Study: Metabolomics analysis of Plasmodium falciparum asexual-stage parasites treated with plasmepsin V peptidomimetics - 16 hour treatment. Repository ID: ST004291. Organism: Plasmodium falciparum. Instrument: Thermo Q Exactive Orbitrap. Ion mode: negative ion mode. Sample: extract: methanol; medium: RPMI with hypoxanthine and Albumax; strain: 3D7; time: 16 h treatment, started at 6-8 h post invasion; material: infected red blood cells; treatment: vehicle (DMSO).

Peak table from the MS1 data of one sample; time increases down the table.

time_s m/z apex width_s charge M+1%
909 116.951 2.3e5 32 - -
909 160.935 1.5e5 33 - -
909 242.151 1.3e5 27 - -
909 160.976 8.7e4 22 - -
909 568.828 6.2e4 9 - -
909 508.827 6.0e4 11 - -
909 225.972 5.9e4 7 - -
910 116.973 2.1e5 11 - -
910 506.827 1.5e5 12 - -
910 160.971 1.4e5 11 - -
910 624.665 1.1e5 11 - -
910 583.382 8.8e4 6 - -
910 468.871 8.8e4 11 - -
910 544.782 7.1e4 9 - -
910 643.644 6.4e4 14 - -
910 368.915 1.9e5 15 - -
910 114.020 1.7e5 18 - -
910 444.826 1.3e5 13 - -
910 160.960 1.2e5 7 - -
910 210.029 1.0e5 8 - -
910 408.869 9.6e4 14 - -
910 233.001 6.8e4 9 - -
911 362.881 1.2e5 12 - -
911 301.056 8.0e4 10 - -
911 456.751 6.4e4 10 - -
912 226.967 1.1e5 11 - -
912 160.923 9.3e4 8 - -
912 247.984 8.5e4 11 - -
912 606.783 8.0e4 9 - -
912 304.061 6.4e4 10 - -
912 900.601 6.2e4 13 - -
912 507.726 6.2e4 11 - -
912 430.915 6.1e4 9 - -
913 302.534 2.1e5 10 - -
913 241.093 1.8e5 16 - -
913 236.900 1.0e5 9 - -
913 850.513 1.0e5 28 - -
913 236.815 8.0e4 7 - -
913 223.963 7.1e4 7 - -
914 97.984 2.1e5 13 - -
914 116.945 1.8e5 12 - -
914 116.977 1.5e5 9 - -
914 798.645 1.4e5 47 - -
914 236.821 1.2e5 12 - -
914 160.927 1.2e5 12 - -
914 116.971 1.2e5 34 - -
914 236.908 7.9e4 9 - -
915 644.031 2.0e5 16 - -
915 239.863 1.4e5 50 - -
915 427.025 1.4e5 16 - -
915 568.652 1.2e5 27 - -
915 679.505 1.0e5 70 - -
915 298.070 9.0e4 7 - -
915 898.602 8.4e4 10 - -
915 160.931 8.0e4 28 - -
915 890.466 7.6e4 24 - -
915 639.688 6.2e4 27 - -
916 607.078 1.2e5 11 - -
916 681.988 7.6e4 6 - -
916 912.513 7.3e4 14 - -
916 740.640 6.9e4 18 - -
916 513.688 5.9e4 22 - -
917 698.689 2.1e5 45 - -
917 160.963 1.5e5 56 - -
917 656.665 1.2e5 4 1 47
917 402.815 1.0e5 15 - -
917 293.831 8.7e4 27 - -
917 501.934 8.6e4 14 - -
917 252.004 7.4e4 9 - -
917 499.778 6.3e4 20 - -
917 159.966 5.9e4 6 - -
918 463.978 3.4e5 19 - -
918 437.777 2.1e5 49 - -
918 650.598 1.8e5 43 - -
918 346.056 9.9e4 12 - -
918 158.912 6.9e4 7 - -
918 557.901 5.8e4 8 - -
919 214.049 3.3e5 13 - -
919 540.727 1.4e5 37 - -
919 563.935 6.5e4 12 - -
919 295.994 6.2e4 5 - -
920 162.954 2.7e5 65 - -
920 296.978 1.9e5 11 - -
920 116.967 1.7e5 70 - -
920 258.038 1.3e5 12 - -
920 161.046 9.8e4 9 - -
920 113.024 9.0e4 7 - -
920 724.622 8.3e4 3 - -
921 392.784 2.7e5 51 - -
921 422.952 2.0e5 13 - -
921 606.685 1.5e5 9 - -
921 236.836 1.4e5 4 - -
921 555.709 1.1e5 22 - -
921 396.935 1.0e5 7 - -
921 236.894 8.2e4 20 - -
921 694.621 7.4e4 9 - -
921 693.622 6.8e4 9 - -
921 356.826 6.4e4 11 - -
922 117.963 3.3e5 82 - -
922 256.870 3.1e5 52 - -
